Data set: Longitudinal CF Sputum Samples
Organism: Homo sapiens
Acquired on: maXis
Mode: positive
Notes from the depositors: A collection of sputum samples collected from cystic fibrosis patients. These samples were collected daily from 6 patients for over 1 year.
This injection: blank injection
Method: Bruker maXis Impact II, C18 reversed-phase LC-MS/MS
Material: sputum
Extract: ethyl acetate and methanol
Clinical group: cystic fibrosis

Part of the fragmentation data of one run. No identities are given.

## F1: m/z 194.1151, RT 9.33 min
strong (>30%): 194.1174
medium (5-30%): 109.0252 118.9271 127.0407 130.0548 133.0784 135.0434 136.0434 136.0723 137.0614 148.0968 152.0644 157.0292 159.0691 163.0922 169.9883 175.0400 175.0995 178.0511

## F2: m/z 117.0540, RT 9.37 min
strong (>30%): 117.0525
medium (5-30%): 76.0361 100.0443
weak (<5%): 99.0445

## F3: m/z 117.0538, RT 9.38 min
strong (>30%): 99.0154 99.0386
medium (5-30%): 75.0560 85.9447 100.9851 111.0276

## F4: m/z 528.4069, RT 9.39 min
strong (>30%): 507.4123 511.3853 525.4297 526.4306 528.4132
medium (5-30%): 112.9851 127.0379 133.0828 175.1264 214.1379 229.2220 264.2802 271.0485 271.1229 284.2733 288.2826 307.9227 340.3040 342.9257 362.0803 363.9827 371.2043 392.7454 411.3977 421.2756 422.9912 439.3237 461.3425 489.2272 508.2907 509.3228 510.4936 518.8893 526.4978 526.5345 526.8394

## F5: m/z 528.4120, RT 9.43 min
strong (>30%): 525.4344 526.4355 526.5283 528.4070
medium (5-30%): 89.0545 95.0838 132.9814 141.1642 177.1130 200.0496 206.9357 233.1748 234.1694 268.9415 283.2643 312.9568 343.3285 356.8798 365.8374 379.0378 387.2829 401.7970 409.4203 466.1165 467.3654 474.8352 477.2137 479.2096 486.7863 490.9072 507.4091 508.4177 510.3918 511.3813 526.3455 526.3817

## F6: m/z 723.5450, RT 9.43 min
strong (>30%): 184.0693 715.0250 715.5306 720.5640 723.5457
medium (5-30%): 89.0579 115.0697 117.0888 118.0931 124.0164 133.0909 175.1303 186.1219 212.1694 215.1506 223.0542 233.1761 242.1874 270.7018 283.2807 284.2888 308.7338 319.7416 337.2746 337.7503 366.7957 424.3375 425.3060 585.5541 621.4394 687.4972 697.1933 717.4995 721.5291 721.5927 721.8856

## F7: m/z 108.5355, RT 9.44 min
strong (>30%): 87.0014 96.0065 97.0279 104.0226
medium (5-30%): 81.0427 104.9968

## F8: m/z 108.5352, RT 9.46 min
strong (>30%): 81.0324 87.0033 96.0084 96.0496 97.1103 98.0124
medium (5-30%): 86.0048

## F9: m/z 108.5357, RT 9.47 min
strong (>30%): 87.0027 95.0104 96.0061 100.9001

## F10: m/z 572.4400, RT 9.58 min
strong (>30%): 570.5015 572.4360
medium (5-30%): 89.0588 116.0385 117.0956 133.0615 133.0892 135.1133 173.0197 177.1106 195.1722 199.1105 199.1726 239.1484 244.2260 260.1799 301.3136 305.0295 347.2480 427.3278 465.0497 481.3126 482.9662 483.3405 514.8513 534.5004 536.4745 541.0749 551.4429 555.4050 560.9225 561.9367 569.4430 570.4382 570.5464 570.5922

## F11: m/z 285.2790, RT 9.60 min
strong (>30%): 285.2813
medium (5-30%): 115.0476 121.1022 139.1110 153.1261 184.1010 185.1596 202.0543 226.8914 229.0083 229.0759 231.2202 239.9892 251.1079 265.2607 268.2626 283.0919

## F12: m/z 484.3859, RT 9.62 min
strong (>30%): 133.0834 467.3621 481.4779 482.4831 484.3831
medium (5-30%): 89.0527 96.0855 123.1132 177.1097 184.0959 195.1724 198.0389 225.0456 227.1926 227.2189 229.2203 230.9234 242.2886 256.2760 259.0867 299.3129 305.2861 327.1925 328.2122 331.2190 333.2657 340.2949 350.9821 398.2102 415.2993 449.3908 463.2556 468.3615 481.2672 481.4236 482.4402

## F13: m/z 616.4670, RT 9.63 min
strong (>30%): 85.0971 87.0475 89.0571 133.0786 168.9697 185.9552 228.9264 229.9148 240.9359 245.9364 247.9355 269.9382 274.9317 288.9308 336.9464 351.9532 361.7299 393.9701 413.9763 441.3312 455.9802 475.9890 494.0067 540.0047 598.4622 599.4517 614.4575
medium (5-30%): 173.0958 177.1094 213.1539 241.9562 246.9206 330.0345 331.9567 332.2529 543.2932

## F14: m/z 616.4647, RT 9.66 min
strong (>30%): 616.4660
medium (5-30%): 85.1004 89.0525 99.1161 117.0881 133.0476 140.0692 155.1005 157.0651 185.9568 187.0237 213.1655 228.9312 241.9429 243.2040 245.9375 246.9179 248.9852 272.9336 291.8936 305.7135 331.9630 351.9541 367.3073 389.2854 393.9142 393.9648 413.9705 457.9654 475.9825 520.0017 558.0187 599.4443 612.1823 612.6095 614.5353

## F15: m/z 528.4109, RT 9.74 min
strong (>30%): 341.3061 507.4148 525.4189 526.4356 528.4076
medium (5-30%): 97.0991 133.0446 136.0554 137.1100 169.1249 188.1002 203.1718 223.0663 229.1812 280.0315 281.3018 283.2538 284.2918 295.2396 327.1966 337.2102 338.7090 341.2453 363.0036 375.2531 389.3004 440.1728 491.4813 508.4247 509.4174 511.3797 512.1500 512.4022 525.4995 526.4761 526.5281

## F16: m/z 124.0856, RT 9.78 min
strong (>30%): 124.0847
medium (5-30%): 115.9597

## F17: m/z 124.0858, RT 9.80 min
strong (>30%): 124.0859
medium (5-30%): 80.0478 89.0212 106.0375 109.0365
weak (<5%): 92.0160 107.0590

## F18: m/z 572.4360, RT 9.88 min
strong (>30%): 572.4391
medium (5-30%): 83.0845 101.0938 115.0697 116.0321 140.0706 146.0964 149.0592 149.1380 158.1222 175.1274 177.1153 203.1099 221.1399 229.2056 270.2000 271.8890 277.2650 315.2112 322.2686 353.1396 371.2234 379.3040 423.3063 427.3381 456.4131 505.4385 527.2772 529.2408 533.3654 533.4880 555.4064 556.5375 558.4826 569.4400 570.4718

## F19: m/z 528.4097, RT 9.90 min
strong (>30%): 511.3858 525.4260 526.4310 526.5347 528.4160
medium (5-30%): 99.0786 133.0850 141.1600 142.1655 217.1132 245.1382 272.2757 283.2671 284.2719 287.0491 310.8652 326.1803 341.3084 342.3238 354.2194 382.6660 399.8365 443.1095 458.7817 463.9724 483.3157 505.8688 507.4169 509.4028 511.4335 512.3891 512.5265 523.5888 525.3151 525.5210 526.4937

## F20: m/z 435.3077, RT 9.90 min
strong (>30%): 435.3071
medium (5-30%): 121.1032 160.1258 162.0660 183.1571 191.1825 202.1089 213.9553 222.0989 227.0527 239.1642 249.2580 256.2694 266.2500 268.2911 294.0583 321.9088 339.2846 345.7758 349.2780 367.1341 406.8058 410.3062 413.7523 433.1474

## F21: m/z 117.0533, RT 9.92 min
strong (>30%): 117.0522
medium (5-30%): 75.0561 99.0414 104.0342

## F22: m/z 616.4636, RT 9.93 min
strong (>30%): 89.0615 245.9389 247.9351 477.9847 616.4592
medium (5-30%): 131.0687 135.1156 162.0986 177.1165 183.9581 185.1938 189.9601 215.1653 227.8853 232.9079 236.9302 252.9390 274.9306 285.9614 288.9303 316.9424 355.0653 393.9765 413.9747 449.3422 455.9816 475.8382 475.9902 540.0157 546.8425 556.3505 558.0068 570.4985 599.4382 614.4081 614.4556

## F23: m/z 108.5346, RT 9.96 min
strong (>30%): 87.0056 96.0107 98.0113

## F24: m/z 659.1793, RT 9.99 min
strong (>30%): 329.0843 330.0875
medium (5-30%): 165.0721 191.0715 226.0377 331.0799
weak (<5%): 124.0843 157.1240 190.0676 332.0876 337.7455 339.1987 359.2728 392.2961 424.8124 449.1905 479.3668 495.2613 639.3946 656.5120

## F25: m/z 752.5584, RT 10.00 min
strong (>30%): 752.5651
medium (5-30%): 117.0905 175.1331 184.0719 233.1740 270.7058 299.7325 577.5267 611.5466 612.5275 613.5573 614.5724 711.9532 744.0558 744.5555 745.0443 749.5400 749.6122
weak (<5%): 99.0755 119.1076 144.9796 251.1893 291.1304 337.2663 342.0010 350.2812 361.2704 363.2859 378.2777 502.8884 508.8063 565.4193 578.5146 619.4543 736.1964 750.5444

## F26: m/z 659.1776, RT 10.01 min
strong (>30%): 329.0853 330.0894
medium (5-30%): 117.0884 165.0718 331.0793 332.0831 643.5706
weak (<5%): 159.1007 159.1385 166.1236 181.0387 197.1131 226.0409 228.0408 264.1731 265.2675 270.7056 272.2756 290.7277 302.7060 328.0741 329.2187 330.0388 333.0514 399.3041 439.2583 456.2847 483.4030 617.9182 643.4656 644.4732 651.4880 656.3488 656.5079 656.6108 657.4371

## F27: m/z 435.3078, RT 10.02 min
strong (>30%): 435.3057
medium (5-30%): 123.0772 126.0585 138.1341 145.0682 147.0566 163.0427 190.9590 191.1809 193.1893 253.1177 259.1425 259.9691 264.2655 279.1505 280.1189 299.1176 304.0930 310.0181 310.2948 316.1805 334.8244 339.0426 347.1916 356.1867 366.2225 366.8031 369.8396 380.2872 385.1703 413.7653 421.2798 421.3356 426.3071 426.8048 430.2203

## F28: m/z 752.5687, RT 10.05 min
strong (>30%): 117.0896 175.1311 184.0709 233.1715 291.2113 613.5497 744.0472 744.5439
medium (5-30%): 97.0633 101.0963 118.0927 146.1107 176.1361 215.1336 242.1953 265.8754 282.2739 347.9525 363.2776 387.8045 392.2928 444.8471 563.5140 608.5598 611.5408 711.9453 727.2623 743.2001 745.0317 745.5568 747.0212 748.5384 748.6090 749.5453 749.5888 750.5463

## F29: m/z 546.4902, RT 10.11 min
strong (>30%): 544.4772 546.4921
medium (5-30%): 197.0127 225.0648 226.8573 229.1790 269.2194 283.2575 319.2792 490.3435 528.4794 543.5303
weak (<5%): 111.0668 132.9859 140.1061 213.0776 252.2692 309.2872 348.3604 350.1463 351.0080 359.1589 408.3512 452.3449 454.8333 492.7110 501.4508 508.9931 510.4610 511.3813 526.5196 526.5616 528.4454 529.4813 543.3704 544.4350

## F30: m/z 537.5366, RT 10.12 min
strong (>30%): 282.2805 299.3064 537.5370
medium (5-30%): 281.2933 282.3376 283.2793 284.2856 311.2981 534.5021 535.5027
weak (<5%): 128.1110 133.0747 140.1491 174.1107 202.0927 202.1732 253.0463 256.2561 264.2378 279.2811 280.2604 288.8243 300.2890 300.3087 310.3174 312.2675 312.3087 313.9468 416.3086 424.9365 461.1639 516.5566 520.4012 520.4842 528.8682 535.5347

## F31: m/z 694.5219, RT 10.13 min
strong (>30%): 686.0024 694.5141
medium (5-30%): 87.0425 100.0807 101.0932 115.0722 117.0879 118.0946 133.0910 146.1149 175.1310 184.0706 185.0793 215.1412 270.7090 271.2081 282.2800 311.2462 337.7541 356.2009 359.2725 367.2691 386.7914 387.3046 407.2893 457.3691 487.3242 565.2662 578.5521 601.2879 685.7183 686.4933 691.7655 692.4170 692.4948 692.5541

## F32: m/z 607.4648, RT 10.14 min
strong (>30%): 117.0884 175.1317 598.9467 599.4413 605.5624
medium (5-30%): 102.0664 108.0899 115.0743 121.0958 157.0966 166.1263 233.1718 247.1722 271.2304 273.1969 291.7252 294.7937 299.0703 308.7377 324.2837 327.3360 339.2338 357.7814 362.1905 381.1747 444.8246 453.3342 471.2816 492.7946 565.5695 588.5475 590.4017 600.4582 601.9081 604.5665 605.5181

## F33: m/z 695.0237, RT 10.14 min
strong (>30%): 99.0808 115.0749 117.0890 175.1323 695.0195
medium (5-30%): 136.1034 176.1415 184.0776 192.1256 215.1461 233.1736 270.7134 291.2162 299.7213 302.2148 349.2600 407.2963 408.2944 417.3414 441.1079 444.8380 445.3557 511.3955 513.3741 673.5882 679.4803 680.5762 686.5079 686.9999 687.1030 688.0035 688.4738 692.3828 692.5653 693.4603 693.5142

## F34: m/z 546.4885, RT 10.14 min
strong (>30%): 546.4890
medium (5-30%): 137.1323 179.1138 220.1777 528.4844 544.4947
weak (<5%): 83.0829 89.0462 123.1156 129.0999 134.9956 135.0941 173.1369 175.1489 218.1447 231.2019 260.1404 270.2381 274.8163 291.9296 307.0949 328.9282 383.2363 432.3562 449.2009 467.2728 469.2431 493.1714 498.8939 509.3889 520.8646 529.4319 529.4822 532.3080 544.3760 544.4254

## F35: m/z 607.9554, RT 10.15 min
strong (>30%): 117.0888 175.1335 565.5642 598.9441 599.4556 605.5570 607.9500
medium (5-30%): 111.0390 115.0647 118.0992 191.0907 195.0929 204.1474 233.1739 264.2665 271.2117 291.2250 299.3116 310.3119 319.7417 327.3352 331.2265 341.1439 349.2520 359.0854 384.3191 454.1823 465.3430 507.4106 568.2607 589.5368 591.4325 599.9368 601.4150 601.9326 605.4982

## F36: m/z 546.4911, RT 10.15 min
strong (>30%): 546.4902
medium (5-30%): 510.4642 528.4839 544.4824
weak (<5%): 119.0870 123.1152 133.0818 164.1553 175.0587 177.1637 197.1336 230.0368 232.9419 233.1753 243.1914 249.1711 293.2606 296.2533 324.2541 348.7511 405.2559 424.3525 434.3727 435.3518 442.9888 492.3838 506.1350 509.2101 527.4128 529.2730 529.4971 538.3522 543.4362 543.5338 544.4306 544.5315

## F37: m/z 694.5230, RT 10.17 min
strong (>30%): 99.0805 117.0886 175.1316 685.9986 686.5102 692.5581 694.5190
medium (5-30%): 87.0464 101.0967 115.0828 146.1129 159.1017 173.1266 184.0768 186.1213 238.0741 250.2017 270.7143 273.1944 281.2599 291.7111 299.7287 331.2288 349.2541 358.7784 371.7818 407.3104 445.3357 512.3950 601.4036 602.3673 649.2194 676.2498 688.4915 692.3741 692.4167

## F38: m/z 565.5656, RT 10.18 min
strong (>30%): 282.2760 310.3119 327.3397 565.5721
medium (5-30%): 95.0870 133.0863 163.1485 174.0936 213.1829 215.1358 223.1409 262.1976 281.2914 282.2372 286.0077 297.2959 299.2990 308.2928 309.3288 310.2655 311.2930 311.3204 359.1982 537.5356 541.6865 561.5150 562.4946 562.5519 563.3742 563.4869 563.5474
weak (<5%): 121.0945 283.2745 300.0246 327.2934 328.3451

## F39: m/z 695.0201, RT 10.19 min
strong (>30%): 117.0882 175.1318 184.0738 233.1723 244.1665 686.0128 686.5016 695.0231
medium (5-30%): 87.0404 115.0744 137.1087 176.1366 177.1100 198.1511 231.1580 235.1937 242.1946 251.1465 261.7092 262.2009 270.7143 282.2752 291.2266 299.7100 306.7144 309.2330 349.2653 375.2750 399.2532 418.3469 466.3514 493.4271 496.4251 507.4227 625.8906 692.5703

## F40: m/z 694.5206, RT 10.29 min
strong (>30%): 117.0905 137.1061 175.1340 184.0709 686.0087 692.5882 694.5186
medium (5-30%): 77.0542 115.0767 123.1179 193.1452 233.1339 233.1717 245.1394 263.2021 271.2134 313.0631 328.7448 337.7488 356.7485 401.3361 411.2955 443.3610 473.8800 507.4792 534.8134 559.5305 577.5338 630.0385 643.2250 663.4078 686.5069 687.0175 687.4198 687.9728 692.5505
